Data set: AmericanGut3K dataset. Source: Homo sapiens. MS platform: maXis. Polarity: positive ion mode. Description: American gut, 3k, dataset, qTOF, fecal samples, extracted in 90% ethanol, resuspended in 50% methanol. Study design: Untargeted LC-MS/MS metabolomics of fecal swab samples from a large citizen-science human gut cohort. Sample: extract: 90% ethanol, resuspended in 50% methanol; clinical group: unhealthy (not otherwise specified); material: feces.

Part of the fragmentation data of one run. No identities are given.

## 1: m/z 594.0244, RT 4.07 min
[309.187,4]
[265.161,11]
[243.149,14]
[232.126,3]
[221.135,34]
[212.129,3]
[199.123,32]
[190.117,5]
[188.101,3]
[178.113,5]
[177.109,77]
[175.094,6]
[168.104,8]
[166.090,3]
[164.103,3]
[155.097,34]
[146.092,15]
[134.087,5]
[133.084,100]
[131.067,4]
[124.079,22]
[117.089,6]
[111.071,4]
[102.066,21]
[90.061,3]
[89.058,77]
[87.043,13]
[80.054,13]

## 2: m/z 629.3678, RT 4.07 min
[629.363,20]
[627.712,10]
[627.374,13]
[623.690,8]
[621.703,9]
[309.186,8]
[276.154,7]
[265.162,13]
[254.140,11]
[243.148,15]
[232.126,11]
[221.136,36]
[210.115,13]
[199.123,19]
[188.101,15]
[177.110,71]
[168.105,8]
[166.088,16]
[155.098,19]
[146.092,13]
[144.075,15]
[133.084,100]
[124.079,15]
[117.089,9]
[102.066,14]
[89.058,83]
[87.042,13]
[80.053,8]

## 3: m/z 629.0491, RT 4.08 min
[627.379,12]
[623.355,7]
[622.038,10]
[621.704,9]
[309.188,6]
[276.153,8]
[265.162,19]
[254.140,12]
[243.149,23]
[232.127,12]
[221.136,48]
[210.114,14]
[199.123,25]
[188.101,20]
[177.110,73]
[175.095,6]
[168.105,8]
[166.088,19]
[155.098,20]
[146.092,10]
[144.076,13]
[134.087,8]
[133.084,100]
[124.079,14]
[117.089,8]
[102.066,11]
[89.058,79]
[87.043,11]

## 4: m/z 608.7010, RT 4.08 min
[309.188,6]
[303.167,6]
[265.163,14]
[243.150,15]
[221.137,36]
[219.120,3]
[210.113,4]
[199.123,32]
[190.119,5]
[188.103,3]
[180.100,7]
[178.113,6]
[177.110,81]
[175.094,6]
[168.105,10]
[166.089,4]
[155.097,33]
[146.092,18]
[134.087,6]
[133.084,100]
[131.067,6]
[124.079,24]
[117.090,7]
[111.072,3]
[102.067,17]
[89.058,79]
[87.043,13]
[80.053,13]

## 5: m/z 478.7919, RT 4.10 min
[327.201,3]
[309.188,3]
[265.164,4]
[243.149,3]
[221.137,13]
[219.123,3]
[199.124,15]
[188.101,3]
[178.114,4]
[177.110,60]
[175.093,4]
[168.105,11]
[166.088,4]
[164.105,3]
[155.098,27]
[146.093,28]
[144.076,4]
[134.087,4]
[133.084,100]
[131.069,5]
[124.080,49]
[117.089,3]
[111.072,5]
[102.066,39]
[90.062,4]
[89.058,100]
[87.043,10]
[80.054,31]

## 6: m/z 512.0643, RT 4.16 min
[309.189,3]
[265.163,6]
[243.149,4]
[221.137,23]
[199.124,16]
[190.121,4]
[188.103,5]
[178.113,4]
[177.111,62]
[175.094,4]
[168.106,15]
[166.089,4]
[164.103,3]
[155.098,33]
[146.093,28]
[144.076,5]
[142.091,3]
[134.088,5]
[133.085,100]
[131.069,6]
[124.080,45]
[117.089,5]
[111.072,4]
[102.067,39]
[90.063,4]
[89.059,89]
[87.043,14]
[80.054,21]

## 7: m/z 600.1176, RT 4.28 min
[309.188,5]
[265.163,14]
[243.151,13]
[232.128,3]
[221.138,33]
[212.133,4]
[199.124,25]
[190.118,8]
[188.104,4]
[178.116,5]
[177.111,79]
[175.096,8]
[168.106,14]
[166.089,5]
[155.098,35]
[146.093,25]
[144.076,4]
[134.089,7]
[133.085,100]
[131.069,8]
[124.080,37]
[117.090,10]
[113.058,4]
[102.067,25]
[90.062,3]
[89.059,86]
[87.043,19]
[80.054,18]

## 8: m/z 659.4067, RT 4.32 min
[309.190,5]
[265.165,13]
[243.151,16]
[232.129,5]
[221.138,32]
[210.117,7]
[199.125,21]
[190.119,8]
[188.103,8]
[178.114,5]
[177.111,69]
[175.096,5]
[168.106,13]
[166.090,9]
[155.098,22]
[146.092,19]
[144.077,8]
[134.088,7]
[133.085,100]
[131.069,7]
[124.080,27]
[117.090,10]
[113.059,4]
[102.067,22]
[90.063,5]
[89.058,88]
[87.043,18]
[80.054,15]

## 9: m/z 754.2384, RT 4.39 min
[397.257,4]
[353.230,7]
[309.202,11]
[287.188,7]
[265.173,27]
[243.160,27]
[221.146,51]
[219.129,5]
[212.140,8]
[199.132,31]
[190.126,13]
[178.121,6]
[177.118,81]
[175.102,9]
[168.112,18]
[161.122,4]
[155.104,25]
[146.098,22]
[134.093,6]
[133.090,100]
[131.074,9]
[124.085,26]
[117.094,12]
[113.063,4]
[102.071,19]
[89.062,78]
[87.046,19]
[80.057,11]

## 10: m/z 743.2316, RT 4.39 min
[353.229,5]
[309.202,9]
[287.187,5]
[265.174,20]
[243.160,23]
[234.154,4]
[221.146,38]
[219.131,5]
[212.141,7]
[199.132,29]
[190.127,12]
[178.121,5]
[177.118,67]
[175.102,7]
[168.112,15]
[155.104,21]
[146.099,20]
[134.093,5]
[133.090,100]
[131.075,9]
[124.085,28]
[117.094,12]
[113.063,4]
[102.071,22]
[90.065,4]
[89.062,75]
[87.046,22]
[80.057,13]

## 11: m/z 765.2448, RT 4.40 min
[397.258,5]
[353.230,6]
[309.202,10]
[287.189,6]
[265.174,26]
[243.160,26]
[234.155,5]
[221.146,46]
[219.130,5]
[212.141,9]
[199.132,29]
[190.126,14]
[178.121,5]
[177.118,72]
[175.102,7]
[168.113,16]
[155.104,21]
[146.098,21]
[134.094,6]
[133.090,100]
[131.074,8]
[124.085,25]
[117.094,12]
[113.063,4]
[102.071,19]
[89.062,75]
[87.046,20]
[80.057,13]

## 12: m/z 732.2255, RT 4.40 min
[353.230,4]
[309.202,10]
[287.187,4]
[265.174,20]
[243.160,20]
[234.154,4]
[221.146,41]
[219.129,4]
[212.141,7]
[199.133,26]
[190.126,12]
[178.120,5]
[177.118,67]
[175.102,7]
[168.113,15]
[161.122,4]
[155.104,24]
[146.099,19]
[134.094,7]
[133.090,100]
[131.074,9]
[124.084,29]
[117.094,11]
[102.071,24]
[90.065,5]
[89.062,75]
[87.046,18]
[80.057,15]

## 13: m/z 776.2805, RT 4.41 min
[397.272,5]
[353.242,7]
[309.213,13]
[287.198,6]
[265.183,27]
[243.169,26]
[234.163,5]
[221.154,51]
[219.138,5]
[212.148,9]
[199.139,31]
[190.134,13]
[178.127,6]
[177.124,78]
[175.108,9]
[168.118,16]
[161.128,5]
[155.110,25]
[146.104,21]
[134.098,6]
[133.095,100]
[131.079,9]
[124.089,28]
[117.098,13]
[102.074,19]
[89.065,76]
[87.050,21]
[80.060,11]

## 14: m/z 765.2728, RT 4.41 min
[353.242,6]
[309.213,10]
[287.198,5]
[265.183,23]
[243.169,22]
[234.163,4]
[221.154,45]
[219.136,5]
[212.148,8]
[199.139,27]
[190.133,12]
[178.128,6]
[177.124,74]
[175.108,9]
[168.119,16]
[161.129,5]
[155.110,24]
[146.104,20]
[134.098,6]
[133.095,100]
[131.079,8]
[124.089,26]
[117.099,12]
[113.067,5]
[102.074,19]
[89.065,82]
[87.050,20]
[80.060,14]

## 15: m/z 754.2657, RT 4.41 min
[353.241,5]
[309.213,10]
[287.199,5]
[265.184,20]
[243.168,23]
[234.164,4]
[221.154,44]
[219.139,4]
[212.149,8]
[199.139,27]
[190.133,12]
[178.128,5]
[177.124,76]
[175.108,8]
[168.118,16]
[161.128,4]
[155.110,24]
[146.104,22]
[134.098,6]
[133.095,100]
[131.079,9]
[124.089,28]
[117.098,10]
[113.067,6]
[102.075,21]
[89.065,79]
[87.050,21]
[80.060,13]

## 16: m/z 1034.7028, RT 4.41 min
[1034.705,18]
[529.365,5]
[441.299,5]
[397.270,6]
[353.242,9]
[309.212,9]
[287.198,6]
[265.184,18]
[243.169,10]
[221.154,24]
[199.140,7]
[178.127,5]
[177.124,54]
[175.108,7]
[168.118,7]
[161.128,5]
[155.110,7]
[146.105,11]
[134.098,5]
[133.095,100]
[131.079,10]
[124.089,19]
[117.099,10]
[113.066,5]
[102.074,10]
[89.065,67]
[87.050,21]
[80.060,5]

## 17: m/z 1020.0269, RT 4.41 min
[1020.029,19]
[573.387,6]
[485.330,5]
[441.301,6]
[397.273,5]
[353.243,7]
[309.213,11]
[287.199,7]
[265.183,16]
[243.169,11]
[221.154,23]
[219.136,5]
[199.139,7]
[177.124,57]
[175.108,10]
[168.119,8]
[161.128,5]
[155.110,9]
[146.104,10]
[134.098,5]
[133.095,100]
[131.079,8]
[124.089,15]
[117.099,11]
[102.075,11]
[89.065,79]
[87.049,24]
[80.060,7]

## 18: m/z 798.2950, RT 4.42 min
[397.272,5]
[353.242,7]
[309.213,14]
[287.199,7]
[265.183,27]
[243.168,28]
[221.154,50]
[219.136,6]
[212.148,9]
[199.139,30]
[190.133,12]
[178.128,6]
[177.124,79]
[175.109,10]
[168.118,17]
[161.128,5]
[155.110,22]
[146.104,21]
[134.098,7]
[133.095,100]
[131.079,9]
[124.089,28]
[117.098,13]
[113.067,5]
[102.074,19]
[89.065,81]
[87.049,20]
[80.060,11]

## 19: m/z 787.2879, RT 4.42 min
[353.242,7]
[309.212,12]
[287.198,7]
[265.184,26]
[243.169,26]
[234.162,4]
[221.154,51]
[219.138,5]
[212.148,9]
[199.140,31]
[190.134,13]
[178.127,6]
[177.124,77]
[175.108,9]
[168.119,15]
[161.127,6]
[155.109,20]
[146.104,23]
[134.098,6]
[133.095,100]
[131.079,9]
[124.089,24]
[117.099,14]
[113.067,6]
[102.074,18]
[89.065,79]
[87.050,21]
[80.060,12]

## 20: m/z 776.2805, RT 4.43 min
[353.243,7]
[309.213,10]
[287.198,7]
[265.184,21]
[243.169,20]
[234.164,5]
[221.154,42]
[219.139,6]
[212.149,8]
[199.139,26]
[190.133,10]
[178.127,5]
[177.124,69]
[175.108,8]
[168.119,13]
[155.110,21]
[146.104,18]
[134.098,6]
[133.095,100]
[131.079,8]
[124.089,28]
[117.099,12]
[113.067,5]
[102.074,20]
[90.069,5]
[89.065,78]
[87.050,19]
[80.060,13]

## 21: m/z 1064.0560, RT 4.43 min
[1064.057,26]
[1062.381,5]
[573.387,4]
[485.331,5]
[441.302,5]
[397.273,5]
[353.243,7]
[309.212,10]
[265.182,14]
[243.169,9]
[221.153,22]
[199.140,7]
[177.124,51]
[175.109,10]
[168.118,5]
[161.127,4]
[155.109,8]
[146.104,10]
[134.098,6]
[133.095,100]
[131.078,12]
[124.089,17]
[117.099,11]
[113.067,5]
[102.074,7]
[89.065,67]
[87.050,21]
[80.060,5]

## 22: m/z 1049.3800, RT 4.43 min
[1049.383,17]
[529.360,5]
[441.300,5]
[397.271,5]
[353.241,6]
[309.214,8]
[287.198,5]
[265.183,12]
[243.168,7]
[221.154,21]
[199.139,5]
[177.125,47]
[175.108,8]
[168.118,5]
[161.128,4]
[155.109,9]
[146.103,10]
[134.098,6]
[133.095,100]
[131.079,10]
[124.089,18]
[117.099,10]
[115.083,4]
[113.067,5]
[102.074,11]
[89.065,77]
[87.049,21]
[80.060,4]

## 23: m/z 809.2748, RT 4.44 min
[397.258,5]
[353.230,6]
[309.202,11]
[287.190,7]
[265.174,27]
[243.160,26]
[234.155,4]
[221.146,46]
[219.130,5]
[212.141,9]
[199.132,29]
[190.127,13]
[178.121,6]
[177.118,75]
[175.102,9]
[168.113,15]
[155.104,21]
[146.099,20]
[134.094,6]
[133.090,100]
[131.074,9]
[124.085,24]
[117.094,13]
[113.063,6]
[102.071,18]
[89.062,72]
[87.047,21]
[80.057,10]

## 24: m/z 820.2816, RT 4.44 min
[397.259,5]
[353.230,7]
[309.202,12]
[287.189,7]
[265.174,26]
[243.160,27]
[234.155,5]
[221.146,45]
[219.130,5]
[212.141,9]
[199.132,24]
[190.127,11]
[178.121,5]
[177.118,66]
[175.102,9]
[168.113,14]
[155.105,16]
[146.099,19]
[134.094,7]
[133.090,100]
[131.075,9]
[124.085,25]
[117.095,15]
[113.063,5]
[102.071,19]
[89.062,76]
[87.047,20]
[80.057,11]

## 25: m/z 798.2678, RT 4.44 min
[353.229,5]
[309.203,12]
[287.188,7]
[265.174,27]
[243.161,25]
[234.155,5]
[221.146,44]
[219.130,5]
[212.141,10]
[199.132,28]
[190.127,10]
[178.121,5]
[177.118,75]
[175.102,8]
[168.113,15]
[161.122,6]
[155.105,22]
[146.099,22]
[134.093,7]
[133.090,100]
[131.074,9]
[124.085,26]
[117.095,13]
[113.063,5]
[102.071,18]
[89.062,75]
[87.047,19]
[80.057,9]

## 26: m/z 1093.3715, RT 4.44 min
[1093.374,36]
[1091.698,6]
[705.453,5]
[573.370,6]
[529.342,5]
[397.258,5]
[353.232,6]
[309.202,9]
[265.174,14]
[243.161,7]
[221.146,22]
[199.131,6]
[177.118,55]
[175.102,10]
[168.113,7]
[159.107,5]
[155.105,11]
[146.100,10]
[134.094,8]
[133.090,100]
[131.074,13]
[124.085,16]
[117.094,11]
[113.063,5]
[102.071,10]
[89.062,72]
[87.047,21]
[80.057,5]

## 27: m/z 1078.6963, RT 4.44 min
[1078.694,27]
[661.424,5]
[485.314,5]
[441.288,5]
[397.260,5]
[353.229,5]
[309.204,9]
[287.186,6]
[265.174,14]
[243.161,7]
[221.147,21]
[219.129,5]
[199.133,7]
[178.120,5]
[177.118,49]
[175.102,10]
[168.113,6]
[155.104,8]
[146.098,10]
[134.093,8]
[133.090,100]
[131.074,12]
[124.085,18]
[117.095,9]
[102.071,8]
[89.062,66]
[87.047,21]
[80.056,5]

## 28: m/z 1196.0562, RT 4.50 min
[1196.058,45]
[1194.390,7]
[1194.044,4]
[529.321,3]
[397.240,4]
[353.216,5]
[309.186,6]
[265.163,7]
[243.149,4]
[221.137,15]
[219.121,5]
[199.124,3]
[178.116,4]
[177.111,45]
[175.096,9]
[168.106,8]
[161.116,4]
[155.097,6]
[146.093,12]
[134.088,6]
[133.085,100]
[131.069,11]
[124.080,15]
[117.089,11]
[113.058,5]
[102.066,4]
[89.059,55]
[87.043,19]

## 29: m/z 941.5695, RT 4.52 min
[441.267,6]
[397.243,7]
[353.214,10]
[309.189,12]
[287.178,9]
[265.162,27]
[243.150,24]
[221.137,38]
[219.120,6]
[212.131,7]
[199.123,17]
[190.118,8]
[177.110,60]
[175.094,11]
[168.105,10]
[161.115,8]
[155.098,13]
[146.092,16]
[134.088,7]
[133.084,100]
[131.069,10]
[124.079,24]
[117.089,17]
[113.058,8]
[102.067,14]
[89.058,75]
[87.043,23]
[80.054,9]

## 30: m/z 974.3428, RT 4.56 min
[441.268,7]
[397.244,10]
[353.217,8]
[309.189,9]
[287.177,6]
[265.165,19]
[243.152,12]
[221.138,29]
[219.119,5]
[212.131,5]
[199.124,14]
[190.120,8]
[177.111,56]
[175.095,10]
[168.107,8]
[161.117,6]
[155.098,11]
[146.094,15]
[134.088,6]
[133.085,100]
[131.069,10]
[124.080,20]
[117.090,16]
[113.058,6]
[102.066,14]
[89.059,74]
[87.043,20]
[80.054,9]

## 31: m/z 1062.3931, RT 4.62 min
[1062.381,9]
[1060.885,12]
[1060.640,10]
[1060.389,11]
[1060.141,14]
[1059.896,9]
[1059.630,8]
[1058.903,9]
[397.243,7]
[353.217,10]
[309.192,8]
[265.163,12]
[243.150,7]
[221.138,21]
[199.126,9]
[188.102,8]
[177.113,49]
[166.089,8]
[159.101,7]
[155.097,6]
[146.093,9]
[144.077,11]
[133.085,100]
[124.083,8]
[117.089,17]
[113.059,7]
[89.059,53]
[87.043,18]

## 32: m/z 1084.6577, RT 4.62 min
[1083.150,10]
[1082.894,7]
[1082.145,12]
[1081.901,8]
[1081.165,7]
[1080.909,9]
[265.163,9]
[243.152,8]
[221.139,20]
[190.117,6]
[188.102,9]
[178.114,6]
[177.111,41]
[175.096,10]
[166.089,15]
[161.118,6]
[159.101,6]
[157.084,6]
[155.097,6]
[146.093,13]
[144.075,13]
[133.085,100]
[124.079,28]
[117.089,11]
[113.058,9]
[102.067,14]
[89.058,86]
[87.044,22]

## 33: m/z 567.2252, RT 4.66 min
[309.191,3]
[265.165,7]
[243.151,8]
[232.129,4]
[221.137,25]
[219.122,3]
[210.117,4]
[199.125,17]
[190.121,11]
[188.101,4]
[178.115,3]
[177.111,57]
[175.095,5]
[168.106,18]
[166.089,5]
[155.098,28]
[146.093,36]
[144.077,5]
[134.088,6]
[133.085,100]
[131.069,6]
[124.080,50]
[117.090,5]
[111.073,4]
[102.067,45]
[89.059,93]
[87.043,14]
[80.054,31]

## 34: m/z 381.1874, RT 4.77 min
[381.191,100]
[379.292,6]
[379.193,7]
[379.162,10]
[365.126,8]
[363.312,11]
[336.198,6]
[328.256,6]
[324.212,8]
[321.168,28]
[313.122,9]
[281.302,11]
[271.164,7]
[265.033,8]
[257.205,6]
[248.921,6]
[237.151,6]
[233.049,8]
[161.117,6]
[149.058,7]
[136.118,11]
[129.067,8]
[123.091,6]
[121.097,6]
[110.059,7]
[94.067,9]
[85.062,7]
[81.065,12]

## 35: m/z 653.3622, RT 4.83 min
[555.396,6]
[384.325,12]
[265.163,15]
[243.151,8]
[221.137,25]
[219.121,5]
[212.134,7]
[210.115,5]
[199.126,15]
[190.120,10]
[188.103,7]
[178.118,5]
[177.111,55]
[175.094,6]
[168.107,19]
[166.090,8]
[155.098,20]
[146.094,37]
[134.088,9]
[133.085,100]
[131.070,7]
[124.080,47]
[117.090,9]
[102.067,33]
[90.062,5]
[89.059,78]
[87.043,23]
[80.054,26]

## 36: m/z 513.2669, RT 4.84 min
[513.268,100]
[511.251,11]
[487.325,10]
[479.236,11]
[437.221,13]
[432.304,10]
[416.464,10]
[381.203,13]
[363.123,9]
[276.734,10]
[243.142,10]
[239.127,11]
[190.122,10]
[188.103,10]
[187.080,11]
[177.112,64]
[177.039,9]
[174.069,9]
[155.099,20]
[146.091,40]
[144.078,9]
[134.066,9]
[133.083,53]
[124.079,23]
[102.066,24]
[89.058,58]
[87.042,22]
[80.055,17]

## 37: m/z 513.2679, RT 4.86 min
[513.272,100]
[511.254,8]
[470.181,8]
[416.253,10]
[416.225,10]
[405.200,12]
[381.313,8]
[302.153,8]
[291.154,8]
[287.121,8]
[232.125,8]
[221.139,8]
[190.120,9]
[189.080,9]
[188.103,13]
[177.111,24]
[169.109,10]
[155.099,17]
[152.019,10]
[146.096,22]
[144.078,8]
[133.085,71]
[124.080,22]
[119.084,10]
[102.069,62]
[89.058,65]
[81.056,11]
[80.054,52]

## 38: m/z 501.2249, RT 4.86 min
[501.225,19]
[498.339,8]
[484.754,12]
[284.185,10]
[265.165,11]
[261.163,11]
[257.815,8]
[239.154,9]
[205.099,9]
[186.106,7]
[181.156,8]
[178.133,11]
[177.216,9]
[177.111,21]
[174.089,8]
[160.951,8]
[152.060,9]
[146.088,9]
[142.937,100]
[135.085,9]
[134.093,10]
[133.085,52]
[131.068,13]
[124.081,59]
[117.093,9]
[111.071,8]
[89.060,18]
[81.068,9]

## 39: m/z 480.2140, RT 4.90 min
[480.216,100]
[478.197,38]
[477.344,9]
[463.202,14]
[462.200,17]
[452.217,18]
[437.425,8]
[410.108,11]
[382.283,11]
[381.274,11]
[346.150,8]
[332.171,20]
[316.133,11]
[315.081,10]
[299.137,35]
[297.123,11]
[271.147,11]
[269.124,13]
[254.110,8]
[235.077,8]
[218.159,9]
[197.105,12]
[133.081,17]
[124.078,32]
[120.963,12]
[102.067,43]
[89.061,22]
[80.053,8]

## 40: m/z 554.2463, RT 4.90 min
[551.293,7]
[496.227,9]
[249.113,8]
[243.148,11]
[232.129,31]
[222.143,6]
[221.135,14]
[212.134,8]
[210.110,10]
[199.124,13]
[190.120,7]
[188.099,13]
[178.110,7]
[177.109,43]
[168.106,14]
[166.090,23]
[155.095,13]
[146.095,35]
[144.077,15]
[133.085,74]
[131.070,17]
[124.081,45]
[117.092,13]
[102.067,25]
[90.063,6]
[89.059,100]
[87.042,27]
[80.054,26]

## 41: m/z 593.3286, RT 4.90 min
[511.182,14]
[344.175,6]
[343.166,7]
[309.188,8]
[304.173,7]
[303.170,36]
[276.151,7]
[265.165,8]
[221.137,25]
[199.125,25]
[190.121,9]
[181.107,9]
[180.101,36]
[178.118,7]
[177.111,60]
[168.106,22]
[166.089,7]
[155.098,29]
[146.093,32]
[144.077,11]
[133.085,65]
[131.068,9]
[124.080,58]
[117.090,15]
[102.067,35]
[89.058,100]
[87.043,17]
[80.054,38]

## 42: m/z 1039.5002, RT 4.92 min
[868.223,4]
[803.699,5]
[787.443,4]
[787.346,4]
[745.414,6]
[731.149,4]
[716.755,4]
[586.277,9]
[586.236,4]
[585.273,29]
[584.258,32]
[583.325,5]
[583.253,100]
[489.834,4]
[429.116,5]
[416.286,4]
[342.214,5]
[299.129,8]
[298.130,5]
[297.122,19]
[296.137,4]
[243.023,4]
[221.112,4]
[202.083,5]
[155.099,4]
[133.086,13]
[103.914,4]
[89.059,6]

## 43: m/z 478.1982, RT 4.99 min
[478.195,100]
[460.199,20]
[451.196,12]
[450.204,26]
[429.310,11]
[426.664,12]
[412.220,11]
[408.151,11]
[364.810,12]
[355.135,13]
[304.110,13]
[299.136,19]
[297.125,20]
[288.136,13]
[286.142,12]
[285.127,12]
[255.110,14]
[245.067,11]
[227.116,12]
[201.134,11]
[190.092,11]
[183.120,11]
[133.096,11]
[124.082,13]
[120.967,11]
[89.061,20]
[81.071,22]
[80.055,11]

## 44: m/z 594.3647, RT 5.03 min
[591.326,7]
[575.348,6]
[415.207,9]
[413.211,8]
[393.218,10]
[349.181,12]
[283.164,7]
[243.157,15]
[235.794,7]
[232.125,6]
[221.141,19]
[221.115,6]
[219.123,9]
[210.112,8]
[199.126,10]
[177.112,58]
[168.108,13]
[166.098,6]
[155.096,6]
[146.094,25]
[144.076,18]
[133.085,59]
[124.080,58]
[117.090,10]
[102.066,31]
[89.059,100]
[87.042,18]
[80.055,23]

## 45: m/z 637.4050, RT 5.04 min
[634.598,8]
[439.235,6]
[393.201,8]
[371.224,7]
[343.134,7]
[279.839,10]
[265.159,9]
[256.970,7]
[254.143,7]
[243.149,11]
[232.132,11]
[221.140,21]
[212.129,8]
[210.118,9]
[199.122,21]
[190.120,10]
[177.109,76]
[168.113,9]
[155.099,30]
[146.093,47]
[144.076,12]
[133.086,88]
[124.080,24]
[117.090,6]
[102.069,35]
[89.059,100]
[87.042,20]
[80.054,28]

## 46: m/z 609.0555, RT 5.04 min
[349.189,12]
[342.199,10]
[309.190,13]
[301.844,8]
[298.168,8]
[287.154,8]
[266.170,7]
[265.165,16]
[254.141,7]
[243.153,14]
[221.137,22]
[201.115,7]
[199.126,30]
[188.105,12]
[177.110,81]
[168.103,16]
[166.087,12]
[164.103,9]
[155.098,28]
[146.095,30]
[144.077,10]
[133.084,78]
[124.080,48]
[117.090,11]
[102.067,28]
[89.059,100]
[87.045,20]
[80.053,21]

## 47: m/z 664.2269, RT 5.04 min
[629.202,9]
[481.263,12]
[445.138,11]
[365.831,12]
[353.219,8]
[309.193,10]
[299.141,8]
[265.167,15]
[251.080,9]
[245.135,11]
[243.150,29]
[221.136,18]
[212.133,18]
[199.128,13]
[190.115,9]
[188.101,14]
[177.112,75]
[168.107,9]
[155.101,11]
[146.094,21]
[144.074,14]
[133.085,100]
[124.082,16]
[117.090,11]
[113.061,16]
[89.059,77]
[87.043,34]
[80.055,17]

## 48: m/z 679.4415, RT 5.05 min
[677.883,10]
[677.389,10]
[385.871,10]
[323.144,19]
[322.156,15]
[321.145,25]
[309.190,23]
[309.002,13]
[283.174,14]
[243.150,15]
[240.121,9]
[232.127,12]
[221.135,46]
[199.124,14]
[190.119,12]
[188.104,11]
[177.111,81]
[166.088,13]
[155.098,17]
[146.090,22]
[144.067,12]
[133.084,100]
[124.078,56]
[117.088,9]
[102.067,18]
[89.059,95]
[87.041,14]
[80.052,9]

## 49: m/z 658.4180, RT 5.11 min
[658.420,46]
[623.375,8]
[344.799,9]
[343.130,42]
[301.153,8]
[235.792,14]
[232.130,12]
[227.145,9]
[222.139,10]
[221.137,36]
[199.123,22]
[190.120,19]
[177.111,58]
[175.094,8]
[168.107,15]
[166.089,16]
[159.105,8]
[155.097,15]
[146.093,12]
[144.075,20]
[133.085,100]
[131.068,11]
[124.081,24]
[111.073,9]
[102.069,7]
[89.060,81]
[87.045,10]
[80.054,8]

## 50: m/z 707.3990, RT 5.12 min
[707.403,100]
[705.441,3]
[692.407,3]
[625.388,3]
[582.244,3]
[573.333,3]
[459.182,8]
[458.197,6]
[413.260,4]
[407.891,3]
[373.275,3]
[328.680,3]
[269.148,3]
[265.171,4]
[249.117,3]
[221.137,6]
[177.111,9]
[168.108,3]
[166.088,5]
[155.083,3]
[146.093,6]
[144.086,3]
[138.101,3]
[133.085,25]
[124.080,20]
[102.068,5]
[89.060,9]
[80.055,7]

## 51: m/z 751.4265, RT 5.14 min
[751.428,100]
[749.376,6]
[748.475,7]
[747.487,5]
[605.399,4]
[570.317,4]
[563.146,3]
[441.269,3]
[406.865,4]
[393.201,4]
[366.230,4]
[356.145,3]
[353.214,4]
[289.152,4]
[287.136,4]
[283.175,4]
[265.164,9]
[230.137,3]
[221.139,6]
[212.131,5]
[177.112,16]
[146.092,11]
[133.084,10]
[124.080,15]
[117.089,6]
[110.954,4]
[89.058,16]
[87.043,5]
